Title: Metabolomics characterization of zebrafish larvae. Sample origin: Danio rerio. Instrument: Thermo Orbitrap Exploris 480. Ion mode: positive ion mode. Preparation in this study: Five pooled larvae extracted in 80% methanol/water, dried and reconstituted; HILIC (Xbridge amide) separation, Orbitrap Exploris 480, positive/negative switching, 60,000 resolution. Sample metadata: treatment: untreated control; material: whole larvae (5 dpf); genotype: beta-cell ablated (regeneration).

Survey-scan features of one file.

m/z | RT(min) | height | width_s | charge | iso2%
522.407 | 3.68 | 9.0e4 | 16 | - | -
798.565 | 3.68 | 9.0e4 | 16 | 1 | -
94.729 | 3.69 | 8.2e4 | 12 | - | -
788.668 | 3.72 | 7.9e4 | 14 | - | -
478.328 | 3.72 | 7.8e4 | 13 | - | -
94.729 | 3.73 | 1.0e5 | 3 | - | -
338.050 | 3.75 | 1.8e5 | 12 | - | -
177.043 | 3.75 | 1.5e5 | 13 | - | -
186.058 | 3.75 | 8.6e4 | 35 | - | -
94.840 | 3.75 | 8.1e4 | 3 | - | -
285.047 | 3.75 | 7.7e4 | 14 | - | -
710.071 | 3.75 | 6.7e4 | 7 | - | -
527.296 | 3.77 | 3.2e5 | 22 | - | -
179.040 | 3.77 | 1.5e5 | 14 | - | -
336.053 | 3.77 | 7.7e4 | 12 | - | -
538.387 | 3.78 | 4.9e5 | 10 | 1 | 8
756.518 | 3.78 | 6.7e4 | 13 | 1 | -
719.058 | 3.79 | 3.0e5 | 15 | - | -
707.076 | 3.79 | 2.0e5 | 15 | - | -
721.055 | 3.80 | 1.2e5 | 13 | - | -
340.047 | 3.80 | 1.1e5 | 15 | - | -
509.460 | 3.80 | 7.7e4 | 22 | - | -
874.073 | 3.80 | 6.7e4 | 10 | - | -
342.044 | 3.80 | 6.5e4 | 12 | - | -
873.075 | 3.80 | 6.5e4 | 11 | - | -
872.076 | 3.80 | 6.3e4 | 15 | - | -
94.840 | 3.82 | 1.2e5 | 4 | - | -
500.277 | 3.83 | 1.6e5 | 14 | - | -
508.376 | 3.83 | 1.4e5 | 10 | 1 | -
574.317 | 3.83 | 1.1e5 | 9 | 1 | -
740.523 | 3.83 | 9.0e4 | 12 | 1 | -
518.323 | 3.84 | 5.9e5 | 12 | 1 | -
802.538 | 3.84 | 4.3e5 | 28 | - | -
82.053 | 3.84 | 4.2e5 | 14 | - | -
484.436 | 3.84 | 1.1e5 | 15 | - | -
708.497 | 3.84 | 7.9e4 | 7 | - | -
508.457 | 3.86 | 1.8e5 | 26 | - | -
548.334 | 3.86 | 8.7e4 | 11 | 1 | -
230.248 | 3.87 | 4.0e5 | 17 | 1 | -
212.092 | 3.87 | 1.3e5 | 7 | - | -
182.081 | 3.87 | 1.2e5 | 27 | - | -
506.325 | 3.87 | 1.2e5 | 11 | - | -
510.391 | 3.88 | 1.4e5 | 9 | - | -
346.091 | 3.88 | 1.1e5 | 11 | - | -
502.292 | 3.88 | 8.0e4 | 11 | - | -
496.292 | 3.90 | 1.1e5 | 3 | - | -
171.121 | 3.90 | 8.8e4 | 20 | - | -
422.807 | 3.90 | 8.1e4 | 5 | 2 | -
345.087 | 3.91 | 4.0e5 | 13 | - | -
606.450 | 3.91 | 3.9e5 | 9 | 1 | 10
504.306 | 3.91 | 2.3e5 | 8 | 1 | -
803.541 | 3.91 | 1.8e5 | 31 | - | -
478.293 | 3.91 | 1.7e5 | 13 | - | -
464.313 | 3.91 | 1.1e5 | 8 | - | -
121.040 | 3.91 | 1.1e5 | 9 | - | -
334.059 | 3.91 | 7.3e4 | 13 | - | -
216.123 | 3.94 | 1.3e5 | 18 | - | -
88.076 | 3.95 | 2.5e5 | 11 | - | -
97.620 | 3.95 | 7.0e4 | 10 | - | -
341.305 | 3.96 | 9.9e4 | 10 | - | -
189.123 | 3.96 | 8.2e4 | 12 | - | -
230.140 | 3.96 | 7.6e4 | 44 | - | -
188.128 | 3.97 | 5.3e5 | 20 | 1 | -
139.050 | 3.97 | 5.1e5 | 12 | 1 | -
267.156 | 3.97 | 3.4e5 | 10 | 1 | -
463.128 | 3.97 | 1.6e5 | 20 | - | -
580.434 | 3.97 | 1.5e5 | 7 | - | -
736.527 | 3.97 | 9.5e4 | 21 | - | -
676.499 | 3.97 | 7.2e4 | 25 | 1 | -
252.073 | 3.98 | 4.8e5 | 33 | 1 | -
94.729 | 3.98 | 4.8e5 | 19 | - | -
340.260 | 3.98 | 4.6e5 | 34 | 1 | -
165.064 | 3.98 | 3.4e5 | 30 | - | -
223.096 | 3.98 | 3.4e5 | 31 | - | -
234.062 | 3.98 | 2.6e5 | 35 | - | -
94.841 | 3.98 | 2.5e5 | 18 | - | -
202.180 | 3.98 | 1.8e5 | 37 | - | -
874.536 | 3.98 | 1.6e5 | 13 | 1 | -
94.727 | 3.98 | 1.1e5 | 19 | - | -
311.110 | 3.98 | 1.0e5 | 29 | - | -
476.275 | 3.98 | 9.9e4 | 7 | 1 | -
206.067 | 3.98 | 9.8e4 | 35 | - | -
87.625 | 3.98 | 9.1e4 | 16 | - | -
663.455 | 3.98 | 9.0e4 | 4 | - | -
726.507 | 3.98 | 7.9e4 | 21 | - | -
538.423 | 3.98 | 7.7e4 | 5 | - | -
313.274 | 3.98 | 7.7e4 | 9 | - | -
827.597 | 3.98 | 7.1e4 | 25 | - | -
581.365 | 3.98 | 6.7e4 | 9 | - | -
253.141 | 3.99 | 9.8e4 | 7 | - | -
151.061 | 3.99 | 7.6e4 | 18 | - | -
316.065 | 4.00 | 1.3e5 | 18 | - | -
214.082 | 4.00 | 8.1e4 | 18 | - | -
244.081 | 4.02 | 5.6e5 | 12 | 1 | -
101.071 | 4.02 | 4.3e5 | 3 | - | -
145.097 | 4.02 | 2.0e5 | 3 | - | -
83.060 | 4.02 | 1.2e5 | 3 | - | -
99.055 | 4.02 | 8.7e4 | 5 | - | -
210.110 | 4.02 | 7.3e4 | 12 | - | -
97.620 | 4.03 | 1.5e5 | 5 | - | -
168.065 | 4.04 | 5.9e5 | 18 | - | -
150.055 | 4.04 | 2.4e5 | 16 | - | -
580.361 | 4.04 | 1.8e5 | 9 | - | -
358.113 | 4.04 | 1.5e5 | 44 | - | -
826.595 | 4.04 | 1.2e5 | 23 | - | -
260.054 | 4.04 | 1.2e5 | 11 | - | -
314.119 | 4.04 | 1.1e5 | 28 | - | -
440.314 | 4.05 | 1.1e5 | 8 | - | -
233.149 | 4.06 | 1.3e5 | 15 | - | -
302.086 | 4.06 | 9.5e4 | 16 | - | -
177.089 | 4.06 | 8.6e4 | 17 | - | -
82.053 | 4.08 | 3.5e5 | 13 | - | -
169.069 | 4.08 | 7.7e4 | 12 | - | -
339.141 | 4.08 | 6.4e4 | 16 | - | -
194.097 | 4.09 | 2.1e5 | 23 | - | -
512.371 | 4.11 | 2.7e5 | 8 | 1 | -
87.625 | 4.11 | 8.8e4 | 6 | - | -
92.948 | 4.11 | 8.2e4 | 7 | - | -
787.511 | 4.11 | 8.0e4 | 23 | - | -
387.112 | 4.11 | 6.7e4 | 31 | - | -
281.107 | 4.15 | 1.3e5 | 18 | - | -
125.071 | 4.16 | 6.5e4 | 37 | - | -
753.526 | 4.17 | 1.8e5 | 26 | - | -
785.553 | 4.17 | 6.4e4 | 41 | - | -
453.344 | 4.19 | 5.4e5 | 37 | 1 | -
87.625 | 4.19 | 9.8e4 | 5 | - | -
149.080 | 4.20 | 6.7e4 | 18 | - | -
261.127 | 4.21 | 3.7e5 | 53 | - | -
407.118 | 4.21 | 1.3e5 | 28 | - | -
784.549 | 4.21 | 1.2e5 | 27 | - | -
243.134 | 4.21 | 8.9e4 | 25 | - | -
702.214 | 4.22 | 4.7e5 | 24 | - | -
752.522 | 4.22 | 3.6e5 | 26 | - | -
786.507 | 4.22 | 1.8e5 | 19 | - | -
420.405 | 4.22 | 1.4e5 | 28 | 1 | -
89.396 | 4.22 | 8.1e4 | 10 | - | -
858.504 | 4.23 | 1.1e5 | 18 | 1 | -
403.378 | 4.24 | 1.1e5 | 27 | - | -
704.212 | 4.25 | 2.2e5 | 25 | 1 | -
334.176 | 4.29 | 9.2e4 | 13 | - | -
703.215 | 4.30 | 3.0e5 | 25 | - | -
97.731 | 4.31 | 3.2e5 | 26 | - | -
866.570 | 4.31 | 2.4e5 | 27 | 1 | -
824.523 | 4.31 | 6.8e4 | 25 | 1 | -
97.729 | 4.31 | 6.8e4 | 20 | - | -
878.657 | 4.32 | 6.7e4 | 20 | 1 | -
89.107 | 4.33 | 8.5e4 | 82 | - | -
424.145 | 4.33 | 7.8e4 | 23 | - | -
97.620 | 4.35 | 6.1e5 | 25 | - | -
675.544 | 4.35 | 3.5e5 | 25 | 1 | -
763.547 | 4.35 | 2.4e5 | 27 | - | -
89.396 | 4.35 | 1.2e5 | 5 | - | -
93.059 | 4.35 | 1.1e5 | 17 | - | -
97.843 | 4.35 | 7.4e4 | 17 | - | -
258.060 | 4.36 | 3.8e5 | 26 | 1 | -
97.618 | 4.36 | 1.4e5 | 23 | - | -
750.541 | 4.36 | 1.4e5 | 32 | 1 | -
102.091 | 4.36 | 6.6e4 | 20 | - | -
85.076 | 4.37 | 2.8e5 | 6 | - | -
92.948 | 4.37 | 2.1e5 | 16 | - | -
131.904 | 4.37 | 1.5e5 | 20 | - | -
190.072 | 4.38 | 7.2e4 | 16 | - | -
314.129 | 4.39 | 8.4e4 | 24 | - | -
74.025 | 4.39 | 6.6e4 | 4 | - | -
532.172 | 4.40 | 8.6e4 | 10 | - | -
101.071 | 4.41 | 2.6e5 | 3 | - | -
847.567 | 4.41 | 6.7e4 | 7 | - | -
762.544 | 4.42 | 5.0e5 | 30 | - | -
254.088 | 4.42 | 4.8e5 | 30 | - | -
319.085 | 4.42 | 3.2e5 | 35 | - | -
92.948 | 4.42 | 1.8e5 | 8 | - | -
768.551 | 4.42 | 1.7e5 | 64 | - | -
89.396 | 4.42 | 1.7e5 | 3 | - | -
277.105 | 4.42 | 1.4e5 | 20 | - | -
728.523 | 4.42 | 1.1e5 | 33 | - | -
224.057 | 4.42 | 1.0e5 | 72 | - | -
523.372 | 4.42 | 1.0e5 | 4 | - | -
74.025 | 4.42 | 9.5e4 | 14 | - | -
89.507 | 4.42 | 8.8e4 | 13 | - | -
614.176 | 4.42 | 8.4e4 | 27 | - | -
123.055 | 4.42 | 7.3e4 | 20 | - | -
207.075 | 4.42 | 7.3e4 | 17 | - | -
86.096 | 4.42 | 6.8e4 | 32 | - | -
294.155 | 4.42 | 6.7e4 | 48 | - | -
82.053 | 4.44 | 3.9e5 | 24 | - | -
327.141 | 4.44 | 3.1e5 | 34 | 1 | -
370.099 | 4.44 | 8.2e4 | 28 | - | -
328.089 | 4.44 | 7.2e4 | 29 | - | -
243.162 | 4.44 | 7.0e4 | 12 | - | -
193.059 | 4.45 | 1.1e5 | 20 | 1 | -
508.366 | 4.45 | 7.3e4 | 7 | - | -
531.170 | 4.46 | 3.9e5 | 20 | - | -
236.098 | 4.46 | 1.5e5 | 30 | - | -
419.316 | 4.46 | 8.9e4 | 10 | - | -
298.105 | 4.47 | 4.4e5 | 27 | - | -
191.184 | 4.47 | 7.9e4 | 20 | - | -
236.065 | 4.48 | 4.7e5 | 24 | - | -
296.081 | 4.48 | 2.1e5 | 18 | - | -
210.062 | 4.48 | 1.4e5 | 24 | - | -
87.625 | 4.48 | 6.8e4 | 3 | - | -
334.055 | 4.52 | 3.8e5 | 33 | - | -
613.173 | 4.52 | 3.4e5 | 27 | - | -
296.077 | 4.52 | 2.2e5 | 20 | - | -
89.396 | 4.52 | 1.9e5 | 5 | - | -
236.057 | 4.52 | 1.5e5 | 19 | - | -
296.070 | 4.52 | 9.8e4 | 5 | - | -
801.552 | 4.52 | 8.7e4 | 20 | - | -
345.075 | 4.52 | 7.8e4 | 29 | - | -
124.039 | 4.52 | 7.7e4 | 10 | - | -
593.196 | 4.52 | 6.9e4 | 20 | - | -
736.490 | 4.52 | 6.3e4 | 34 | - | -
190.180 | 4.53 | 6.5e5 | 26 | - | -
236.062 | 4.53 | 3.6e5 | 25 | - | -
332.331 | 4.53 | 1.7e5 | 30 | - | -
180.088 | 4.54 | 2.5e5 | 23 | - | -
262.130 | 4.54 | 1.0e5 | 36 | - | -
89.507 | 4.55 | 9.1e4 | 5 | - | -
720.526 | 4.57 | 6.3e4 | 122 | - | -
174.149 | 4.58 | 1.1e5 | 12 | - | -
714.563 | 4.59 | 2.5e5 | 25 | - | -
846.564 | 4.59 | 1.1e5 | 27 | - | -
296.127 | 4.59 | 9.5e4 | 16 | - | -
94.953 | 4.59 | 6.5e4 | 3 | - | -
634.481 | 4.61 | 6.5e4 | 19 | - | -
153.084 | 4.62 | 9.0e4 | 14 | - | -
93.059 | 4.64 | 9.8e4 | 16 | - | -
762.506 | 4.65 | 2.6e5 | 40 | 1 | -
92.286 | 4.65 | 1.2e5 | 10 | - | -
86.729 | 4.65 | 1.2e5 | 12 | - | -
92.948 | 4.65 | 7.0e4 | 3 | - | -
224.078 | 4.66 | 5.7e5 | 24 | - | -
713.560 | 4.66 | 5.3e5 | 23 | - | -
198.059 | 4.66 | 4.1e5 | 19 | - | -
812.520 | 4.66 | 3.2e5 | 72 | - | -
191.048 | 4.66 | 2.9e5 | 21 | - | -
341.157 | 4.66 | 2.6e5 | 37 | - | -
97.620 | 4.66 | 2.0e5 | 5 | - | -
788.565 | 4.66 | 1.2e5 | 17 | - | -
236.103 | 4.66 | 8.0e4 | 9 | - | -
322.097 | 4.66 | 7.7e4 | 29 | - | -
74.025 | 4.66 | 6.9e4 | 3 | - | -
177.048 | 4.66 | 6.8e4 | 28 | - | -
738.544 | 4.67 | 8.4e4 | 12 | - | -
87.625 | 4.67 | 7.5e4 | 11 | - | -
478.446 | 4.67 | 6.3e4 | 39 | - | -
296.077 | 4.70 | 1.7e5 | 12 | - | -
296.081 | 4.70 | 1.1e5 | 9 | - | -
274.274 | 4.71 | 1.3e5 | 15 | - | -
690.514 | 4.71 | 7.3e4 | 65 | - | -
735.580 | 4.71 | 7.2e4 | 33 | - | -
508.366 | 4.71 | 6.9e4 | 18 | - | -
813.526 | 4.72 | 1.9e5 | 47 | - | -
211.095 | 4.72 | 1.6e5 | 25 | - | -
608.465 | 4.72 | 8.4e4 | 26 | - | -
92.398 | 4.73 | 7.9e4 | 6 | - | -
112.059 | 4.75 | 1.1e5 | 61 | - | -
89.507 | 4.77 | 1.2e5 | 28 | - | -
97.620 | 4.77 | 9.4e4 | 6 | - | -
156.049 | 4.77 | 7.2e4 | 13 | - | -
354.152 | 4.77 | 6.7e4 | 27 | - | -
766.537 | 4.78 | 6.2e5 | 29 | 1 | -
839.541 | 4.78 | 5.4e5 | 31 | 1 | 10
92.398 | 4.78 | 1.3e5 | 3 | - | -
89.396 | 4.79 | 2.4e5 | 31 | - | -
86.729 | 4.79 | 1.8e5 | 8 | - | -
734.577 | 4.79 | 1.6e5 | 29 | - | -
274.176 | 4.80 | 1.4e5 | 24 | - | -
678.507 | 4.80 | 1.1e5 | 29 | 1 | -
701.560 | 4.80 | 1.0e5 | 20 | - | -
680.480 | 4.80 | 7.6e4 | 30 | - | -
236.128 | 4.81 | 8.5e4 | 24 | - | -
689.560 | 4.82 | 3.3e5 | 25 | 1 | -
156.102 | 4.82 | 1.7e5 | 15 | - | -
202.107 | 4.82 | 1.0e5 | 18 | - | -
351.112 | 4.83 | 4.1e5 | 38 | - | -
816.553 | 4.83 | 2.5e5 | 34 | 1 | -
89.731 | 4.83 | 7.0e4 | 8 | - | -
479.345 | 4.83 | 6.8e4 | 44 | - | -
97.844 | 4.83 | 6.4e4 | 31 | - | -
280.104 | 4.87 | 5.8e5 | 30 | - | -
174.112 | 4.87 | 2.0e5 | 17 | - | -
178.107 | 4.87 | 1.6e5 | 20 | - | -
240.109 | 4.87 | 9.6e4 | 24 | - | -
267.128 | 4.87 | 7.8e4 | 17 | - | -
496.304 | 4.87 | 6.4e4 | 18 | 2 | -
304.102 | 4.88 | 2.7e5 | 25 | - | -
143.081 | 4.88 | 2.1e5 | 19 | - | -
265.155 | 4.88 | 2.1e5 | 16 | 1 | -
326.146 | 4.88 | 8.4e4 | 21 | - | -
776.559 | 4.89 | 6.8e5 | 35 | 1 | -
161.092 | 4.89 | 1.5e5 | 16 | - | -
311.278 | 4.89 | 9.0e4 | 10 | - | -
87.625 | 4.89 | 7.5e4 | 24 | - | -
719.580 | 4.89 | 7.4e4 | 37 | - | -
352.115 | 4.89 | 7.2e4 | 35 | - | -
830.490 | 4.89 | 6.9e4 | 7 | - | -
85.076 | 4.90 | 4.3e5 | 3 | - | -
326.075 | 4.90 | 3.0e5 | 35 | 1 | -
89.620 | 4.90 | 2.0e5 | 11 | - | -
334.125 | 4.90 | 1.6e5 | 29 | - | -
86.840 | 4.90 | 9.8e4 | 10 | - | -
89.731 | 4.90 | 8.9e4 | 4 | - | -
283.124 | 4.94 | 5.7e5 | 25 | - | -
340.173 | 4.94 | 2.6e5 | 25 | - | -
295.165 | 4.94 | 1.6e5 | 20 | - | -
723.593 | 4.94 | 1.5e5 | 26 | - | -
292.264 | 4.94 | 9.2e4 | 10 | - | -
246.243 | 4.94 | 6.5e4 | 9 | - | -
755.542 | 4.95 | 3.8e5 | 37 | - | -
310.274 | 4.95 | 3.6e5 | 13 | - | -
718.583 | 4.95 | 1.5e5 | 33 | - | -
89.620 | 4.96 | 2.1e5 | 3 | - | -
166.072 | 4.96 | 1.9e5 | 20 | - | -
89.731 | 4.98 | 1.0e5 | 4 | - | -
872.580 | 4.99 | 1.7e5 | 34 | - | -
298.096 | 4.99 | 1.4e5 | 29 | - | -
246.189 | 5.00 | 2.0e5 | 21 | - | -
79.029 | 5.00 | 1.5e5 | 303 | - | -
566.428 | 5.00 | 1.3e5 | 44 | 1 | -
86.840 | 5.00 | 1.2e5 | 6 | - | -
704.523 | 5.01 | 2.3e5 | 39 | - | -
124.087 | 5.03 | 5.1e5 | 3 | - | -
873.584 | 5.03 | 1.1e5 | 29 | - | -
92.284 | 5.03 | 9.7e4 | 27 | - | -
282.191 | 5.03 | 6.3e4 | 14 | - | -
92.286 | 5.04 | 4.6e5 | 28 | - | -
92.398 | 5.04 | 2.4e5 | 30 | - | -
259.220 | 5.06 | 1.8e5 | 20 | - | -
235.119 | 5.07 | 8.0e4 | 20 | - | -
888.623 | 5.07 | 7.2e4 | 23 | - | -
170.129 | 5.07 | 7.2e4 | 54 | - | -
78.176 | 5.09 | 9.1e4 | 8 | - | -
239.248 | 5.12 | 1.1e5 | 15 | - | -
429.217 | 5.12 | 6.8e4 | 10 | - | -
282.279 | 5.13 | 1.7e5 | 18 | 1 | -
137.038 | 5.13 | 1.1e5 | 10 | - | -
705.527 | 5.13 | 1.0e5 | 43 | - | -
830.673 | 5.13 | 7.7e4 | 20 | - | -
145.060 | 5.14 | 2.7e5 | 18 | - | -
540.331 | 5.14 | 1.1e5 | 35 | - | -
299.096 | 5.14 | 8.9e4 | 16 | - | -
281.106 | 5.14 | 7.1e4 | 12 | - | -
830.489 | 5.14 | 6.4e4 | 8 | - | -
82.053 | 5.15 | 3.8e5 | 27 | 1 | -
584.859 | 5.15 | 6.6e4 | 15 | - | -
252.109 | 5.15 | 6.4e4 | 18 | - | -
300.290 | 5.16 | 2.6e5 | 18 | - | -
830.530 | 5.16 | 1.8e5 | 5 | - | -
562.343 | 5.16 | 1.2e5 | 23 | 2 | -
282.102 | 5.17 | 2.0e5 | 13 | - | -
272.101 | 5.17 | 1.4e5 | 13 | - | -
606.370 | 5.17 | 1.3e5 | 20 | - | -
145.066 | 5.19 | 1.2e5 | 18 | - | -
137.039 | 5.21 | 1.9e5 | 14 | - | -
89.395 | 5.21 | 8.9e4 | 5 | - | -
806.490 | 5.21 | 7.5e4 | 5 | - | -
750.504 | 5.21 | 7.3e4 | 22 | - | -
247.210 | 5.21 | 6.6e4 | 52 | - | -
821.588 | 5.22 | 6.6e5 | 32 | - | -
168.033 | 5.22 | 4.4e5 | 16 | - | -
765.563 | 5.22 | 2.5e5 | 44 | - | -
175.002 | 5.22 | 1.4e5 | 18 | - | -
584.356 | 5.22 | 1.3e5 | 10 | - | -
606.871 | 5.22 | 9.1e4 | 12 | - | -
812.580 | 5.22 | 8.8e4 | 28 | - | -
144.050 | 5.22 | 7.4e4 | 22 | - | -
78.287 | 5.22 | 6.6e4 | 5 | - | -
88.062 | 5.22 | 6.6e4 | 12 | - | -
319.245 | 5.23 | 8.5e4 | 18 | - | -
291.094 | 5.24 | 1.2e5 | 14 | - | -
291.107 | 5.25 | 8.3e4 | 16 | - | -
184.007 | 5.25 | 6.5e4 | 14 | - | -
238.081 | 5.25 | 6.5e4 | 5 | - | -
282.089 | 5.27 | 6.1e5 | 15 | - | -
138.043 | 5.27 | 3.6e5 | 21 | - | -
182.104 | 5.27 | 1.5e5 | 20 | - | -
145.053 | 5.28 | 5.8e5 | 22 | - | -
764.559 | 5.28 | 5.1e5 | 46 | - | -
118.086 | 5.28 | 3.8e5 | 65 | - | -
182.048 | 5.28 | 1.2e5 | 14 | - | -
281.086 | 5.28 | 8.8e4 | 16 | - | -
725.557 | 5.28 | 8.4e4 | 24 | - | -
74.060 | 5.28 | 7.9e4 | 7 | - | -
89.396 | 5.28 | 6.4e4 | 13 | - | -
89.620 | 5.29 | 5.1e5 | 20 | - | -
202.144 | 5.29 | 2.4e5 | 29 | - | -
742.539 | 5.29 | 1.2e5 | 49 | - | -
864.553 | 5.29 | 8.6e4 | 16 | - | -
330.337 | 5.29 | 6.5e4 | 18 | - | -
82.053 | 5.30 | 4.7e5 | 8 | - | -
191.108 | 5.30 | 8.0e4 | 18 | - | -
117.039 | 5.30 | 6.6e4 | 5 | - | -
316.223 | 5.31 | 1.5e5 | 19 | 1 | -
274.088 | 5.31 | 1.0e5 | 13 | - | -
101.071 | 5.32 | 1.9e5 | 7 | - | -
144.044 | 5.33 | 1.6e5 | 20 | - | -
310.078 | 5.33 | 6.7e4 | 11 | - | -
170.081 | 5.33 | 6.3e4 | 13 | - | -
334.055 | 5.34 | 1.5e5 | 23 | - | -
195.071 | 5.34 | 1.5e5 | 22 | - | -
